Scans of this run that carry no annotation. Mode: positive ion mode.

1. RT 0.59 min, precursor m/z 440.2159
mz = [423.189, 422.203, 397.164, 385.198, 384.196, 383.193, 380.193, 343.160, 326.154, 325.151, 320.172, 297.157, 288.147, 287.143, 286.140, 269.132, 268.130, 260.123, 258.110, 257.179, 257.150, 256.177, 256.148, 255.164, 255.146, 254.161, 250.119, 245.049];
ab = [6, 6, 3, 3, 8, 49, 3, 3, 4, 29, 3, 5, 3, 13, 100, 4, 20, 2, 21, 20, 3, 86, 2, 20, 15, 60, 6, 3];

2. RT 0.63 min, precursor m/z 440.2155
mz = [423.197, 422.205, 398.205, 384.197, 383.192, 380.192, 326.154, 325.151, 323.135, 320.171, 312.166, 297.157, 296.123, 288.142, 287.143, 286.140, 280.129, 279.143, 269.132, 268.129, 258.111, 257.181, 256.177, 256.147, 255.146, 254.162, 250.119, 190.084];
ab = [7, 11, 3, 8, 49, 5, 5, 45, 2, 3, 3, 3, 2, 2, 15, 100, 2, 2, 3, 28, 5, 5, 24, 4, 13, 13, 10, 2];

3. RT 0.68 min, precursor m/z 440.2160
mz = [424.192, 423.197, 422.205, 420.186, 398.205, 384.195, 383.193, 380.193, 344.159, 343.162, 326.155, 325.151, 320.168, 312.166, 308.128, 298.147, 297.156, 287.143, 286.140, 280.130, 273.015, 272.170, 269.133, 268.129, 256.177, 255.146, 254.163, 250.119];
ab = [1, 6, 7, 1, 2, 6, 42, 2, 1, 3, 7, 38, 3, 1, 2, 1, 7, 12, 100, 2, 1, 2, 4, 25, 6, 7, 3, 5];

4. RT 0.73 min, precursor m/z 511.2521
mz = [511.251, 494.246, 494.222, 493.242, 474.211, 455.233, 454.230, 428.177, 423.207, 422.205, 396.193, 383.193, 358.180, 357.178, 339.165, 332.962, 329.085, 326.153, 325.151, 311.170, 286.139, 283.154, 282.153, 281.150, 281.112, 269.132, 268.130, 250.118];
ab = [100, 5, 3, 11, 2, 9, 34, 3, 3, 7, 3, 4, 13, 55, 4, 2, 2, 5, 44, 4, 4, 3, 18, 68, 2, 3, 12, 9];

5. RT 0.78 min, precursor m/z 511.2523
mz = [511.251, 494.241, 493.242, 478.226, 456.236, 455.232, 454.229, 422.202, 413.142, 383.193, 359.181, 358.180, 357.943, 357.176, 343.168, 326.155, 325.150, 299.165, 297.155, 286.140, 283.155, 282.152, 281.150, 281.105, 279.101, 268.130, 251.120, 250.120];
ab = [78, 7, 10, 2, 2, 7, 28, 9, 2, 3, 2, 13, 3, 58, 3, 9, 39, 2, 7, 6, 7, 24, 100, 3, 3, 12, 3, 9];

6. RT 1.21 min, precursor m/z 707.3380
mz = [707.338, 705.284, 689.327, 653.178, 651.318, 650.312, 593.275, 592.273, 555.266, 554.263, 553.261, 535.249, 438.199, 423.206, 422.203, 394.206, 385.195, 384.195, 383.192, 365.107, 360.155, 338.154, 325.154, 302.173, 298.096, 287.143, 286.139, 268.131];
ab = [100, 1, 1, 1, 1, 3, 1, 5, 1, 2, 6, 1, 1, 1, 5, 1, 1, 1, 13, 1, 1, 1, 1, 1, 1, 1, 2, 1];

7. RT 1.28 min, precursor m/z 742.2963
mz = [742.296, 740.365, 739.320, 726.293, 725.286, 724.286, 715.302, 714.300, 707.277, 706.273, 696.286, 640.248, 598.238, 571.217, 570.209, 553.261, 553.215, 552.199, 542.217, 513.191, 495.179, 426.156, 383.192, 370.138, 369.134, 336.156, 298.095, 286.140];
ab = [100, 1, 1, 1, 4, 12, 2, 6, 1, 1, 2, 1, 3, 2, 7, 3, 1, 1, 1, 2, 1, 5, 1, 1, 5, 1, 1, 2];

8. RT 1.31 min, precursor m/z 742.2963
mz = [742.296, 740.366, 739.358, 739.323, 725.287, 724.284, 715.304, 714.298, 706.273, 697.275, 696.290, 694.273, 640.250, 598.242, 587.240, 571.216, 570.209, 556.307, 552.199, 542.216, 513.189, 495.177, 468.163, 426.156, 398.160, 369.135, 338.152, 286.139];
ab = [100, 1, 1, 1, 4, 12, 2, 5, 1, 2, 1, 1, 1, 1, 1, 1, 8, 1, 1, 1, 2, 2, 1, 4, 1, 5, 3, 1];

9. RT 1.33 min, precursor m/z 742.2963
mz = [742.296, 739.364, 725.287, 724.284, 715.299, 714.299, 706.277, 696.292, 694.273, 667.259, 637.330, 598.242, 584.304, 571.212, 570.209, 566.292, 556.310, 552.199, 548.276, 513.192, 456.205, 454.230, 426.157, 369.135, 357.179, 338.154, 325.189, 315.111];
ab = [100, 3, 3, 13, 3, 6, 1, 1, 1, 1, 2, 2, 1, 1, 8, 1, 3, 2, 1, 2, 1, 1, 5, 3, 1, 1, 2, 1];

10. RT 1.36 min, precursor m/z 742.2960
mz = [742.296, 740.363, 739.365, 725.286, 724.284, 714.299, 706.277, 696.288, 655.340, 637.327, 598.240, 584.305, 571.215, 570.211, 566.294, 556.309, 552.201, 513.265, 513.187, 511.249, 495.177, 467.262, 454.232, 426.158, 369.135, 357.177, 325.188, 286.139];
ab = [100, 1, 2, 4, 11, 4, 2, 2, 2, 1, 3, 2, 1, 7, 1, 5, 1, 1, 3, 2, 2, 1, 2, 3, 3, 1, 2, 2];

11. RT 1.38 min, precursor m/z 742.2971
mz = [742.296, 740.362, 739.362, 726.290, 725.286, 724.284, 715.301, 714.303, 706.275, 696.288, 655.339, 637.336, 598.241, 584.307, 571.209, 570.212, 566.293, 556.311, 552.200, 513.265, 513.189, 495.254, 495.178, 467.262, 427.157, 426.157, 369.136, 315.110];
ab = [100, 1, 2, 1, 4, 11, 1, 6, 2, 1, 1, 2, 2, 2, 2, 8, 1, 3, 3, 1, 2, 1, 1, 1, 1, 2, 3, 1];

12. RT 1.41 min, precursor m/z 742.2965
mz = [742.296, 740.325, 739.372, 726.293, 725.285, 724.284, 715.303, 714.301, 706.273, 696.290, 694.273, 678.271, 599.243, 598.240, 571.212, 570.210, 569.254, 557.313, 556.309, 552.197, 513.188, 495.176, 454.228, 426.157, 370.137, 369.136, 325.187, 286.141];
ab = [100, 1, 1, 1, 4, 11, 2, 5, 2, 1, 1, 1, 1, 2, 2, 6, 1, 1, 2, 1, 2, 1, 2, 3, 1, 5, 1, 1];

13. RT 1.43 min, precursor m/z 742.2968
mz = [742.296, 740.327, 739.363, 726.301, 725.288, 724.283, 715.304, 714.300, 706.275, 697.274, 696.290, 694.273, 598.243, 571.213, 570.262, 570.211, 569.254, 556.308, 552.201, 514.191, 513.190, 511.253, 454.230, 426.157, 399.182, 370.135, 369.134, 286.141];
ab = [100, 1, 2, 2, 4, 15, 2, 5, 2, 1, 3, 1, 1, 2, 1, 8, 1, 2, 1, 1, 2, 1, 1, 3, 1, 1, 2, 1];

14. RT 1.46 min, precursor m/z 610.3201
mz = [610.320, 593.311, 592.310, 554.300, 553.300, 537.291, 536.290, 535.287, 507.294, 495.254, 457.248, 456.246, 438.235, 422.201, 383.191, 381.214, 353.216, 346.124, 343.199, 326.153, 325.150, 315.110, 297.155, 287.178, 286.176, 286.140, 268.130, 250.118];
ab = [100, 2, 2, 3, 8, 1, 5, 18, 3, 2, 7, 26, 1, 4, 1, 3, 3, 2, 1, 1, 9, 1, 1, 4, 20, 1, 6, 2];

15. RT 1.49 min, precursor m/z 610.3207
mz = [610.320, 607.275, 593.317, 593.296, 592.308, 554.302, 553.299, 536.292, 535.288, 517.276, 507.292, 457.248, 456.246, 438.234, 422.203, 381.214, 375.166, 354.219, 353.219, 346.125, 343.195, 326.154, 325.151, 287.179, 286.176, 286.139, 268.130, 250.120];
ab = [100, 1, 1, 1, 4, 2, 7, 4, 17, 1, 3, 5, 25, 1, 4, 3, 1, 1, 3, 1, 1, 1, 6, 2, 17, 1, 4, 1];

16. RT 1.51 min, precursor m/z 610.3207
mz = [610.321, 593.308, 592.308, 554.303, 553.298, 536.291, 535.288, 508.294, 507.294, 461.236, 458.249, 457.249, 456.246, 438.234, 422.204, 381.214, 375.168, 353.218, 347.173, 343.197, 326.153, 325.151, 297.155, 287.180, 286.176, 286.140, 268.129, 250.118];
ab = [100, 2, 4, 2, 8, 4, 17, 1, 3, 1, 1, 6, 24, 1, 3, 5, 1, 4, 1, 1, 1, 6, 1, 2, 17, 1, 5, 2];

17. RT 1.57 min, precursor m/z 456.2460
mz = [456.244, 454.220, 439.233, 438.236, 410.244, 400.224, 399.224, 382.121, 366.237, 357.253, 356.191, 352.171, 343.161, 341.182, 325.150, 315.167, 313.151, 304.176, 303.175, 302.171, 298.140, 297.156, 296.810, 287.143, 286.978, 286.176, 286.141, 268.129];
ab = [32, 12, 4, 13, 5, 9, 48, 5, 4, 4, 4, 4, 8, 5, 28, 5, 6, 6, 13, 100, 5, 9, 4, 7, 4, 4, 36, 16];

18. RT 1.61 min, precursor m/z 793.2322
mz = [793.232, 791.235, 774.256, 773.254, 772.252, 771.250, 755.245, 754.241, 753.239, 744.257, 707.331, 600.167, 599.166, 569.292, 455.109, 440.216, 427.203, 426.199, 399.092, 398.090, 346.197, 343.162, 286.142];
ab = [100, 4, 3, 18, 56, 55, 1, 3, 3, 1, 1, 1, 1, 1, 1, 1, 1, 2, 1, 1, 2, 1, 1];

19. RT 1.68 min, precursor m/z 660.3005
mz = [660.300, 642.289, 603.278, 586.268, 585.268, 507.229, 506.225, 474.223, 473.223, 472.220, 454.210, 445.228, 444.224, 427.197, 387.202, 387.168, 375.167, 336.156, 332.146, 326.154, 325.151, 318.146, 290.151, 286.140, 268.129, 260.125];
ab = [36, 1, 2, 1, 1, 2, 4, 4, 27, 100, 3, 7, 26, 1, 1, 2, 4, 3, 4, 2, 7, 2, 2, 1, 2, 1];

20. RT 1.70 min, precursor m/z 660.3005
mz = [660.299, 658.311, 642.289, 604.280, 603.276, 585.267, 507.229, 506.227, 474.227, 473.223, 472.220, 454.209, 445.227, 444.225, 437.162, 427.197, 387.166, 377.168, 375.166, 359.176, 357.178, 336.157, 332.147, 325.151, 318.145, 290.150, 286.178, 268.129];
ab = [40, 1, 2, 1, 3, 2, 1, 5, 4, 27, 100, 4, 7, 25, 1, 2, 3, 2, 4, 1, 1, 2, 2, 6, 3, 3, 1, 3];

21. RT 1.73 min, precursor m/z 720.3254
mz = [720.329, 718.309, 718.237, 626.291, 615.259, 614.253, 591.271, 590.765, 577.787, 577.287, 576.783, 567.278, 563.762, 555.268, 554.265, 553.262, 534.225, 528.283, 527.284, 438.196, 422.204, 383.193, 373.209, 300.156, 286.139, 268.129, 261.127, 260.125];
ab = [8, 4, 4, 6, 4, 11, 7, 14, 7, 6, 11, 4, 4, 4, 17, 76, 7, 8, 27, 4, 4, 23, 4, 7, 6, 4, 19, 100];

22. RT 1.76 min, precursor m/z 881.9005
mz = [808.341, 791.373, 790.373, 742.833, 742.333, 741.832, 741.331, 733.829, 733.330, 719.337, 674.311, 668.797, 668.296, 657.301, 656.796, 656.295, 549.270, 542.257, 511.247, 510.240, 509.236, 481.241, 452.215, 438.199, 433.176, 432.173, 395.191, 339.167];
ab = [3, 5, 9, 8, 23, 74, 100, 2, 2, 2, 5, 3, 4, 7, 14, 25, 3, 4, 2, 8, 25, 4, 9, 4, 3, 19, 2, 4];

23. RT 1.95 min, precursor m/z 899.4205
mz = [897.469, 896.462, 891.419, 890.917, 890.415, 863.389, 833.907, 833.402, 832.900, 823.896, 819.401, 818.903, 776.860, 776.359, 693.318, 684.347, 669.327, 668.324, 596.267, 578.257, 571.271, 428.205, 427.201, 426.199, 409.192, 408.187, 401.203, 382.173];
ab = [5, 13, 5, 8, 8, 8, 5, 9, 7, 4, 4, 5, 5, 7, 3, 5, 7, 21, 10, 5, 10, 5, 18, 100, 4, 12, 18, 4];

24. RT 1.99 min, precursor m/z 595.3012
mz = [591.313, 584.271, 556.275, 540.313, 528.286, 527.283, 525.261, 505.270, 502.268, 501.267, 480.720, 473.270, 412.182, 388.184, 373.207, 357.179, 352.158, 340.160, 331.162, 325.151, 323.168, 315.202, 308.151, 303.175, 302.171, 286.142, 281.118, 276.095];
ab = [1, 2, 5, 6, 8, 19, 1, 3, 2, 11, 2, 3, 3, 2, 5, 2, 2, 2, 3, 1, 2, 3, 1, 13, 100, 2, 2, 2];

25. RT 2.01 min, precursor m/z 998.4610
mz = [998.461, 996.440, 996.057, 995.506, 994.521, 980.452, 919.224, 883.389, 807.292, 774.238, 714.329, 713.324, 695.310, 663.213, 659.304, 637.253, 635.301, 589.249, 569.284, 528.251, 527.248, 511.252, 413.203, 377.146, 357.179, 308.157, 286.140, 257.133];
ab = [100, 1, 1, 1, 1, 1, 1, 1, 1, 1, 2, 3, 1, 1, 1, 1, 1, 1, 1, 1, 3, 1, 1, 1, 1, 1, 1, 1];

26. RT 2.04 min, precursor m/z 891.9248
mz = [890.402, 882.917, 882.417, 873.907, 847.393, 825.905, 824.901, 768.860, 768.362, 724.370, 723.366, 669.321, 668.323, 580.270, 572.279, 571.271, 562.262, 555.276, 427.202, 426.198, 408.188, 402.206, 401.203, 398.203, 382.174, 325.153, 308.104, 286.139];
ab = [3, 8, 8, 3, 6, 3, 5, 4, 4, 3, 5, 4, 16, 4, 4, 8, 4, 4, 20, 100, 22, 8, 18, 7, 4, 5, 3, 4];

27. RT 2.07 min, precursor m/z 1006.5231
mz = [1006.524, 1004.459, 1003.459, 838.424, 837.420, 836.416, 666.342, 457.213, 456.210, 399.188, 308.100];
ab = [100, 1, 1, 1, 4, 9, 1, 1, 2, 4, 1];

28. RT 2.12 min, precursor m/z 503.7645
mz = [457.211, 456.209, 439.238, 438.236, 438.199, 422.265, 410.239, 409.709, 401.198, 400.191, 399.187, 382.216, 381.213, 354.224, 353.251, 353.219, 342.149, 341.180, 341.145, 325.150, 310.178, 287.142, 286.140, 285.155, 284.123, 276.148, 268.131, 266.116];
ab = [29, 85, 12, 67, 12, 6, 32, 9, 8, 14, 100, 12, 34, 17, 7, 85, 8, 9, 31, 8, 8, 24, 70, 13, 19, 11, 14, 8];

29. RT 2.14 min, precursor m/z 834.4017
mz = [834.402, 719.346, 666.347, 567.277, 556.271, 555.266, 554.265, 553.263, 549.267, 521.276, 453.225, 452.215, 440.213, 439.199, 438.199, 384.196, 383.193, 381.180, 286.140, 268.131];
ab = [2, 1, 1, 2, 1, 4, 23, 100, 4, 1, 1, 5, 1, 2, 6, 5, 24, 1, 2, 1];

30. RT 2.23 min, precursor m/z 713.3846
mz = [713.383, 711.314, 711.145, 695.369, 685.364, 595.788, 545.284, 544.282, 543.278, 531.237, 525.266, 442.231, 427.257, 413.223, 412.218, 399.223, 399.186, 385.224, 384.224, 373.210, 355.158, 327.167, 312.196, 303.174, 302.172, 299.134, 286.139, 265.155];
ab = [10, 2, 2, 4, 2, 2, 4, 21, 100, 2, 5, 2, 3, 9, 36, 2, 2, 3, 16, 4, 2, 2, 3, 10, 70, 2, 6, 2];

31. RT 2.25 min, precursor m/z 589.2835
mz = [589.284, 587.264, 572.278, 571.269, 525.262, 508.257, 474.256, 459.190, 458.189, 430.193, 418.236, 417.234, 412.179, 401.167, 399.224, 383.154, 358.161, 355.161, 355.124, 353.216, 346.087, 312.994, 305.154, 304.150, 287.144, 286.141, 268.127, 258.146];
ab = [35, 9, 7, 16, 7, 6, 13, 10, 17, 15, 7, 26, 5, 11, 9, 8, 6, 10, 7, 13, 6, 12, 26, 100, 10, 40, 6, 12];

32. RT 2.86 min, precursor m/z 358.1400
mz = [358.143, 323.125, 322.119, 304.112, 301.154, 269.091, 257.091, 252.086, 251.081];
ab = [7, 8, 30, 8, 12, 9, 7, 10, 100];

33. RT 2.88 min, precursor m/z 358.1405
mz = [358.140, 340.130, 324.126, 323.124, 322.118, 304.109, 301.158, 301.117, 296.096, 292.120, 286.134, 273.124, 269.091, 252.084, 251.082, 241.082];
ab = [6, 9, 5, 7, 39, 4, 4, 10, 4, 4, 4, 5, 13, 17, 100, 4];

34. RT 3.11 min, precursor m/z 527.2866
mz = [527.285, 525.230, 523.307, 512.279, 491.061, 483.287, 482.268, 445.706, 443.230, 429.218, 428.219, 410.205, 404.185, 382.211, 365.185, 358.170, 347.138, 336.224, 330.075, 312.143, 311.139, 284.147, 283.144, 282.152, 282.094, 281.150, 264.122, 263.139];
ab = [5, 2, 2, 2, 3, 2, 2, 2, 2, 4, 11, 9, 2, 2, 5, 2, 2, 2, 2, 6, 18, 6, 25, 12, 2, 100, 7, 3];

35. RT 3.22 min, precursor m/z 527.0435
mz = [316.044, 277.023, 276.020, 275.017, 258.009, 257.006, 255.038, 254.038, 253.035];
ab = [1, 2, 15, 100, 3, 25, 1, 4, 4];

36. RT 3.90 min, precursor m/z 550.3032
mz = [548.373, 547.368, 546.365, 536.320, 529.356, 528.354, 510.345, 482.292, 453.229, 452.236, 451.236, 434.208, 433.222, 390.246, 334.155, 331.202, 316.166, 306.160, 296.997, 290.152, 289.137, 287.158, 286.155, 275.117, 266.160, 265.156, 259.163, 258.159];
ab = [7, 11, 29, 14, 5, 13, 7, 4, 4, 5, 19, 21, 9, 6, 22, 5, 8, 19, 5, 7, 4, 19, 100, 5, 8, 51, 12, 54];

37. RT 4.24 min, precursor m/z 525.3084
mz = [525.309, 523.345, 522.341, 510.344, 506.312, 505.334, 504.332, 486.323, 479.298, 478.290, 378.237, 370.220, 361.233, 360.228, 355.024, 331.197, 315.206, 301.061, 280.175, 279.170, 270.086, 269.080, 266.160, 265.154, 262.162, 261.160, 248.145, 247.146];
ab = [7, 4, 15, 9, 4, 19, 43, 8, 4, 4, 6, 4, 4, 27, 4, 4, 6, 3, 17, 63, 6, 9, 9, 51, 24, 100, 7, 16];

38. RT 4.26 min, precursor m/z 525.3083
mz = [525.307, 523.348, 522.342, 510.342, 506.341, 505.335, 504.331, 486.321, 478.296, 392.844, 379.242, 378.239, 370.222, 361.231, 360.227, 355.024, 331.201, 315.204, 301.053, 280.173, 279.171, 270.085, 269.081, 266.159, 265.156, 262.163, 261.160, 247.144];
ab = [9, 7, 17, 17, 6, 37, 100, 10, 10, 5, 5, 7, 6, 7, 26, 6, 8, 5, 5, 16, 39, 13, 66, 11, 46, 20, 86, 13];

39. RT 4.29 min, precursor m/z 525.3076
mz = [523.344, 523.155, 522.342, 522.161, 510.342, 506.340, 505.335, 504.332, 490.316, 486.320, 478.797, 478.294, 448.756, 428.082, 406.099, 378.238, 370.220, 360.226, 331.202, 315.207, 280.173, 279.170, 270.086, 269.081, 265.156, 262.165, 261.160, 247.146];
ab = [17, 6, 27, 21, 25, 6, 50, 100, 6, 20, 7, 8, 6, 6, 11, 9, 6, 16, 8, 5, 24, 44, 16, 59, 40, 15, 56, 7];

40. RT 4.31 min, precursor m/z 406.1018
mz = [406.101, 389.095, 388.271, 388.092, 369.731, 327.091, 296.139, 288.066, 287.064, 270.057, 269.053];
ab = [100, 1, 1, 2, 1, 1, 1, 2, 26, 4, 24];

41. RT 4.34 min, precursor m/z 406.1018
mz = [406.101, 390.253, 389.093, 388.092, 289.070, 288.068, 287.064, 287.036, 270.056, 269.276, 269.054];
ab = [100, 1, 1, 3, 1, 3, 28, 1, 3, 1, 18];

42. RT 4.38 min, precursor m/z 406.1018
mz = [406.101, 388.091, 321.067, 313.969, 289.066, 288.066, 287.064, 270.056, 269.054, 268.065];
ab = [100, 4, 2, 1, 1, 7, 36, 3, 29, 2];

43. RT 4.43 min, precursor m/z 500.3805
mz = [497.276, 484.351, 483.353, 482.291, 482.267, 480.277, 476.288, 472.774, 466.771, 466.285, 425.305, 425.099, 418.731, 411.169, 407.098, 406.101, 378.184, 363.035, 349.255, 349.083, 338.662, 321.129, 309.227, 291.216, 281.076];
ab = [48, 39, 93, 43, 52, 100, 39, 43, 39, 50, 43, 40, 43, 69, 39, 69, 44, 44, 65, 43, 56, 40, 99, 94, 42];

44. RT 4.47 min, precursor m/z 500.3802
mz = [498.287, 485.251, 484.358, 483.352, 480.281, 475.778, 469.258, 456.738, 451.125, 384.195, 383.266, 365.112, 349.258, 343.178, 336.672, 336.165, 309.228, 292.221, 291.217, 267.957, 251.187];
ab = [8, 14, 26, 100, 13, 8, 11, 9, 8, 9, 8, 9, 22, 9, 9, 10, 26, 24, 96, 10, 10];

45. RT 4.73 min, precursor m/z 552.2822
mz = [552.281, 523.346, 522.342, 505.336, 504.332, 493.275, 492.269, 486.321, 465.284, 454.216, 453.214, 431.229, 389.219, 379.235, 362.208, 355.148, 354.146, 337.119, 332.161, 326.151, 319.109, 317.185, 291.154, 291.115, 290.150, 264.142, 263.140, 261.088];
ab = [11, 26, 71, 28, 88, 13, 24, 10, 13, 22, 60, 10, 10, 9, 23, 12, 44, 15, 22, 17, 11, 9, 11, 9, 63, 28, 100, 13];

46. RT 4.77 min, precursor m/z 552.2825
mz = [548.293, 536.356, 523.344, 522.344, 508.328, 505.336, 504.333, 493.279, 492.270, 486.321, 465.283, 463.266, 454.216, 453.214, 435.204, 418.173, 389.220, 362.208, 360.155, 354.145, 337.120, 332.162, 326.150, 317.188, 291.113, 290.150, 264.143, 263.139];
ab = [10, 7, 9, 40, 7, 32, 100, 8, 8, 10, 12, 10, 19, 55, 8, 9, 10, 29, 18, 32, 8, 24, 8, 12, 8, 48, 13, 67];

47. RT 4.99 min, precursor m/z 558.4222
mz = [558.421, 554.330, 542.399, 541.396, 530.364, 528.352, 523.345, 522.343, 520.327, 515.313, 512.356, 508.324, 506.339, 505.336, 504.332, 503.792, 499.249, 486.322, 469.771, 437.222, 407.297, 367.267, 349.259, 327.131, 309.228, 300.145, 292.220, 291.216];
ab = [11, 10, 18, 42, 8, 30, 17, 35, 9, 10, 7, 11, 17, 54, 100, 8, 7, 12, 7, 7, 8, 10, 21, 7, 11, 9, 11, 56];

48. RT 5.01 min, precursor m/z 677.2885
mz = [677.288, 675.357, 674.353, 531.257, 473.196, 350.151, 349.138, 348.165, 348.134, 347.159, 346.155, 334.147, 333.143, 332.140, 331.126, 330.125, 319.162, 318.160, 305.151, 304.145];
ab = [26, 12, 37, 2, 2, 2, 1, 1, 12, 14, 73, 4, 17, 100, 2, 6, 3, 13, 2, 12];

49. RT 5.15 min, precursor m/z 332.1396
mz = [332.139, 306.151, 305.148, 304.144, 294.240, 287.120, 260.126, 259.123, 241.086];
ab = [45, 2, 19, 100, 2, 2, 2, 4, 1];

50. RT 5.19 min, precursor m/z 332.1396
mz = [332.139, 312.257, 306.150, 305.149, 304.145, 287.116];
ab = [50, 3, 4, 22, 100, 2];

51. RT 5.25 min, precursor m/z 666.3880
mz = [554.306, 553.303, 525.307, 441.221, 440.219, 390.239, 334.154, 333.143, 332.140, 327.134, 305.148, 304.145, 299.139, 277.155];
ab = [1, 3, 2, 1, 5, 3, 4, 17, 100, 3, 2, 11, 1, 2];

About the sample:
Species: Fungus (unidentified, possibly Aspergillus)
This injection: setting: brine lake
Keywords: Aspergillus
